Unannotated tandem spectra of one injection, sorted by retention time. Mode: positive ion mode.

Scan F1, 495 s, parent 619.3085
mz,intensity
619.3076,100
499.3566,8
500.3613,3
539.3560,3
617.4255,3
617.3719,3

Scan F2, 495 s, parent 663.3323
mz,intensity
663.3342,100
543.3849,6
661.3863,4

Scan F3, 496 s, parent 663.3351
mz,intensity
663.3344,100
543.3862,11
544.4008,2

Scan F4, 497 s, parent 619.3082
mz,intensity
619.3070,100
499.3585,8
133.0902,5

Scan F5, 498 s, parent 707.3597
mz,intensity
707.3603,100
587.4059,6
605.4091,4
606.4214,4
177.1111,3
589.3962,3

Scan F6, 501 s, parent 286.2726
mz,intensity
284.3292,100
268.2979,4

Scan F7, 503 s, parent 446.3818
mz,intensity
446.3820,100
283.2621,27
444.2993,11
284.2631,7
401.1696,6
419.1728,6
402.3577,6
102.0938,5
383.1586,4
443.2972,4

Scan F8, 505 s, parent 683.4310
mz,intensity
683.4321,100
597.3138,5

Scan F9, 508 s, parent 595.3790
mz,intensity
595.3810,100
509.2718,5

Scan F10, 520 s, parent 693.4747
mz,intensity
693.4761,100
283.2655,3

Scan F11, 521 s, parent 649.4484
mz,intensity
649.4491,100
283.2577,3
177.1122,2

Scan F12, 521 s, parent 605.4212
mz,intensity
605.4222,100
605.2825,1

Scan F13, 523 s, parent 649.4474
mz,intensity
649.4460,100
283.2600,6

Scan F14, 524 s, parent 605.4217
mz,intensity
605.4213,100
144.0779,4

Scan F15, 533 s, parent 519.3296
mz,intensity
519.3300,100
517.3651,18
516.8221,10
333.1889,9
516.3221,7
177.1159,6
133.0854,6
144.0701,5
375.2009,5

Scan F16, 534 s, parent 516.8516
mz,intensity
177.1105,100
144.0764,82
333.1935,64
413.2722,54

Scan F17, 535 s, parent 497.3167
mz,intensity
497.3177,100
177.1114,7
221.1409,6
481.2544,6
289.1559,6
399.2684,5

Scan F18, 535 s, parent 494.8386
mz,intensity
133.0858,100
144.0757,50
333.1840,40
377.2155,38
177.1111,28
481.2537,26
166.0904,24
375.2088,21

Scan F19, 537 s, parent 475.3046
mz,intensity
475.3050,100
282.2771,20
473.3400,15
144.0785,15
133.0865,14
177.1122,13
472.8053,12
289.1528,11
283.2737,7
166.0896,7
385.2508,7
472.2923,6

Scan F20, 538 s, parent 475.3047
mz,intensity
475.3044,100
282.2759,25
473.3456,9
375.2153,8
377.2094,6

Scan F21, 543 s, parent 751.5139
mz,intensity
751.5154,100

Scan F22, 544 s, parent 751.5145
mz,intensity
751.5159,100
133.0862,2

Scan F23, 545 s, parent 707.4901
mz,intensity
707.4890,100
703.9457,1

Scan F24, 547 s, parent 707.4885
mz,intensity
707.4886,100

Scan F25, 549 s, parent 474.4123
mz,intensity
474.4119,100
311.2899,24
472.2358,8
102.0930,7
471.2264,7
430.3864,6
312.2992,5

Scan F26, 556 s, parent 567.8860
mz,intensity
133.0872,100
177.1113,56
144.0760,45
377.2102,40
166.0873,35
289.1615,31
375.1985,22
210.1135,20
333.1821,19
419.2212,17
335.1901,15
188.0952,15

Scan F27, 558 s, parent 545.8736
mz,intensity
177.1126,100
133.0869,91
333.1862,90
166.0869,86
377.2145,81
188.0987,55
144.0762,44
375.1919,37

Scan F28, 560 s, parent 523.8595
mz,intensity
133.0846,100
177.1091,72
289.1606,49
377.2106,47
375.1915,39
333.1883,37
287.1439,34
507.2777,33
144.0757,29
421.2364,29
166.0871,26

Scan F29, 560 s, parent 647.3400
mz,intensity
647.3380,100
527.3848,5
528.3928,3
567.3844,2
311.2892,2

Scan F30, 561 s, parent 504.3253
mz,intensity
504.3249,100
144.0767,9
177.1115,7
501.3636,6
501.8067,6
333.1895,5
134.0896,5
233.9390,5
133.0866,4
188.0988,4
289.1591,3

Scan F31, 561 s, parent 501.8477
mz,intensity
133.0856,100
144.0768,79
377.2110,63
289.1595,55
333.1886,54
177.1134,41
463.2545,40
419.2245,38
155.1066,35
221.1340,32

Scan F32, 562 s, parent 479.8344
mz,intensity
133.0854,100
144.0770,63
333.1891,62
377.2128,61
177.1128,57
463.2533,36
289.1639,34
419.2259,28
437.2328,28
221.1360,26
421.2437,23
457.3173,23
134.0888,22
124.0796,22
178.1154,22

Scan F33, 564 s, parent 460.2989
mz,intensity
460.2971,100
333.1852,10
133.0871,9
377.2124,5
437.2366,5

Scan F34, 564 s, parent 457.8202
mz,intensity
144.0767,100
133.0876,97
177.1131,81
166.0827,65
333.1840,61
331.1690,60
377.2044,52
233.0643,44
289.1561,44

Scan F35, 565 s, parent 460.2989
mz,intensity
460.2961,100
133.0859,15
457.3315,12
177.1137,12
334.1817,10

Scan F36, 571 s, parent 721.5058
mz,intensity
721.5055,100
283.2555,2

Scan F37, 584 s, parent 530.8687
mz,intensity
133.0874,100
333.1825,54
529.3660,46
289.1610,32
334.1837,32
377.2136,31
144.0788,29
177.1120,27
221.1350,25
385.2561,23

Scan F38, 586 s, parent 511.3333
mz,intensity
511.3330,100
133.0854,9
377.2153,8
177.1108,8
144.0779,8
457.3196,4

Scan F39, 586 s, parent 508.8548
mz,intensity
133.0870,100
333.1848,56
177.1128,49
427.3379,41
377.2141,37
166.0888,27
124.0815,23
481.2546,23
419.2177,21
221.1364,20

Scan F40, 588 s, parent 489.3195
mz,intensity
489.3192,100
133.0881,17
377.2187,8
481.2556,6
289.1552,6
177.1112,6
463.2500,5

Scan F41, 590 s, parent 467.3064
mz,intensity
467.3058,100
377.2080,11
144.0756,5

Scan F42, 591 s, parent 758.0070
mz,intensity
133.0856,100
144.0765,82
177.1116,78
166.0909,74
221.1361,36
377.2091,29
188.1031,28
331.1740,28
243.1151,23
313.3015,22
357.3393,20
463.2527,18
175.0958,17
232.1260,17
210.1158,17
155.0951,17
311.2892,16

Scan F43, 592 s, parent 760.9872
mz,intensity
760.9855,100
188.0980,7
177.1115,7
221.1371,5
232.1266,4
166.0887,4
333.1850,4
133.0873,3
210.1151,3
144.0768,3
377.2073,3
311.2961,2
657.3672,2
745.4134,2

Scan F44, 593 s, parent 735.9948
mz,intensity
177.1106,100
144.0779,89
133.0861,77
188.1018,71
166.0883,53
254.1395,41
210.1136,40
377.2134,37
421.2361,34
221.1388,33
333.1888,32
232.1270,28
289.1610,26
146.0923,26
311.2894,25
727.4850,24
734.4222,23
500.3625,22
419.2248,20
225.2558,19
155.0979,18
265.1674,18
111.1215,16
463.2486,16
734.1045,16
199.0935,16
399.2703,15

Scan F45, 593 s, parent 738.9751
mz,intensity
738.9729,100
177.1113,9
144.0752,7
166.0907,5
188.1027,4
736.5183,4
735.5152,4
133.0852,4
333.1729,4
221.1328,3
421.2367,3
377.2108,3
331.1696,3
178.1103,2
289.1541,2
254.1372,2
134.0898,2
232.1212,2
322.2404,2
661.4889,2

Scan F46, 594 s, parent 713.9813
mz,intensity
133.0860,100
177.1118,80
166.0897,69
144.0780,65
221.1371,54
377.2123,45
188.1017,42
419.2241,26
210.1112,24
199.1204,21
289.1621,20
421.2371,20
333.1881,20
657.3582,18
322.2384,18
232.1288,17
471.3270,17
701.3765,16
124.0804,16
313.3096,16
169.1909,15
515.3504,15
179.1202,14
375.1993,14
463.2426,14
312.2984,14
399.2639,13
485.3407,13

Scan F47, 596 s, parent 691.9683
mz,intensity
133.0859,100
177.1123,69
166.0890,52
144.0760,40
188.1017,37
333.1872,30
221.1367,29
377.2140,24
155.0946,17
421.2389,16
210.1153,15
485.3387,15
690.4105,14
463.2434,13
289.1618,12
199.0925,12
349.1789,12
254.1420,12
422.2406,11
134.0899,11
287.1429,11
175.0923,11
178.1153,10
441.3156,10
375.1942,10

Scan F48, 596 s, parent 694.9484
mz,intensity
694.9481,100
691.4960,16
692.4940,11
177.1117,6
166.0888,6
144.0751,5
377.2132,4
421.2392,3
133.0859,3
221.1364,3
311.2944,2
232.1240,2
333.1883,2
188.1006,2
210.1101,2
567.3032,2
378.2141,2
419.2230,2
117.0908,2
595.3240,2
334.1869,2
289.1601,1

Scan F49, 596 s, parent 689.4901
mz,intensity
133.0867,100
177.1108,89
144.0760,69
166.0899,62
188.1018,44
377.2112,39
333.1858,37
221.1366,31
311.2920,28
155.1000,23
210.1153,18
265.1607,18
421.2420,17
289.1642,15
102.0685,15
117.0932,15
211.2421,14
312.3002,14
175.0939,14
157.0851,14
199.1287,12
134.0918,11
232.1248,10
455.3417,10
146.0909,10
507.2689,10
463.2436,10
334.1880,9

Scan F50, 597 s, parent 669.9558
mz,intensity
133.0865,100
177.1108,98
144.0767,75
188.1022,52
166.0896,52
221.1371,40
377.2119,40
333.1870,38
421.2435,34
210.1133,33
289.1555,21
311.2938,21
485.3434,20
463.2523,19
657.3622,16
378.2141,15
455.3244,14
457.3168,14
385.2586,14
178.1143,13
441.3172,13
199.0959,13
322.2467,13
613.3310,12
175.0961,12
658.3673,11
529.3728,11

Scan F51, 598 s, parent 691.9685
mz,intensity
133.0863,100
144.0760,94
166.0885,55
188.1021,43
177.1111,42
333.1873,39
377.2123,34
457.3079,24
485.3505,23
221.1342,21
515.3596,21
427.3024,17
175.0951,16
690.0948,16
378.2229,15
199.0905,14
421.2404,14
332.1703,14
289.1633,14
322.2353,13
265.1663,12

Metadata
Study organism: Homo sapiens
Mass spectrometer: maXis
Health: no asthma
Material: child mattress dust
Title: Mattress Dust
